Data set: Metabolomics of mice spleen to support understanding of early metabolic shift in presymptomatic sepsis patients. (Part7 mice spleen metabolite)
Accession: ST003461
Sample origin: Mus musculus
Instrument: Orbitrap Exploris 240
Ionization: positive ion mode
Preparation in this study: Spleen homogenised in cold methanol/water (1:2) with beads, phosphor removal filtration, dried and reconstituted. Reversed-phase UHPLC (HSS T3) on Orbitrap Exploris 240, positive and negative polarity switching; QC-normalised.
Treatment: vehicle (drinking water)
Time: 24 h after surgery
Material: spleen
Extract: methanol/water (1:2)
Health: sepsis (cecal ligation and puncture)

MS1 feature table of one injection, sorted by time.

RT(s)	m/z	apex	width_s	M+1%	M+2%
277	338.075	9.4e5	3	-	-
277	540.986	6.9e5	3	68	-
277	243.077	4.8e5	3	-	-
277	402.246	4.3e5	3	-	-
278	277.103	1.7e6	3	-	-
278	150.058	1.4e6	3	-	-
278	90.055	1.3e6	3	-	-
278	219.098	7.7e5	3	-	-
278	259.092	6.7e5	2	-	-
278	241.080	6.0e5	3	-	-
278	130.050	4.6e5	3	-	-
278	331.198	4.5e5	2	-	-
278	382.717	4.0e5	3	-	-
278	120.066	3.3e5	4	-	-
278	258.108	3.2e5	3	-	-
278	126.066	3.1e5	3	-	-
278	473.308	3.1e5	3	-	-
278	332.076	1.6e6	3	-	-
278	222.656	1.3e6	3	-	-
278	331.234	6.7e5	2	-	-
278	292.151	6.7e5	2	-	-
278	258.174	3.3e5	4	-	-
279	296.172	2.5e6	3	31	-
279	260.106	9.9e5	3	29	-
279	261.090	9.3e5	3	-	-
279	286.187	8.5e5	3	-	-
279	361.245	5.2e5	3	-	-
279	564.665	3.9e5	3	70	-
279	259.129	3.8e5	3	-	-
279	652.325	3.1e5	3	53	-
280	248.653	8.5e5	3	-	-
280	595.305	5.5e5	3	-	-
280	216.124	5.0e5	3	-	-
280	347.054	3.9e5	3	-	-
280	244.171	3.7e5	3	-	-
280	496.299	3.2e5	3	-	-
280	459.220	3.1e5	3	-	-
280	506.955	2.4e6	3	77	-
280	373.256	1.8e6	3	17	-
280	759.929	1.2e6	3	80	-
280	339.660	8.4e5	3	-	-
280	304.150	5.8e5	3	-	-
280	523.279	3.5e5	3	-	-
281	282.142	8.3e5	3	-	-
281	147.076	6.0e5	3	-	-
281	375.235	4.6e5	5	23	-
281	243.134	3.6e5	3	-	-
282	767.908	2.7e6	3	81	-
282	235.129	2.4e6	3	-	-
282	598.309	1.3e6	3	32	-
282	317.182	7.2e5	3	-	-
282	327.682	5.8e5	3	-	-
282	204.087	5.4e5	3	-	-
282	400.256	5.2e5	3	-	-
282	477.285	5.0e5	3	-	-
282	332.193	3.7e5	4	-	-
282	530.582	3.7e5	3	-	-
282	335.177	2.7e6	3	33	-
282	406.220	1.9e6	3	20	-
282	265.085	1.8e6	3	-	-
282	222.656	1.6e6	3	-	-
282	203.613	7.5e5	3	-	-
282	344.062	6.9e5	2	-	-
282	669.347	6.0e5	3	-	-
282	303.166	4.6e5	3	-	-
282	359.204	4.1e5	3	-	-
282	317.218	3.7e5	9	-	-
283	398.227	1.3e6	3	44	-
283	569.645	9.8e5	3	-	-
283	371.745	5.5e5	3	59	-
283	124.052	4.7e5	3	-	-
283	416.298	3.6e5	3	-	-
284	568.976	1.9e6	3	-	-
284	359.240	1.4e6	3	-	-
284	398.478	1.0e6	3	-	-
284	695.623	7.4e5	2	-	-
284	695.824	5.6e5	3	-	-
284	579.854	4.3e5	3	-	-
284	347.229	4.1e5	3	-	-
284	645.643	1.1e6	3	-	-
284	726.097	1.1e6	3	-	-
284	726.223	1.1e6	3	-	-
284	263.124	9.1e5	3	-	-
284	726.348	8.5e5	3	-	-
284	416.262	7.4e5	3	-	-
284	272.160	6.0e5	3	-	-
284	90.055	5.9e5	3	-	-
284	645.531	5.6e5	3	119	-
284	311.624	4.9e5	2	-	-
284	725.972	4.8e5	3	98	-
284	676.441	4.7e5	3	62	-
284	829.681	4.3e5	3	-	-
284	645.421	4.3e5	4	114	-
284	570.325	4.3e5	2	-	-
284	622.240	4.2e5	2	-	-
284	811.526	3.8e5	2	-	-
284	203.103	3.7e5	3	-	-
284	114.055	3.5e5	4	-	-
284	719.172	3.4e5	3	-	-
284	815.727	3.2e5	2	-	-
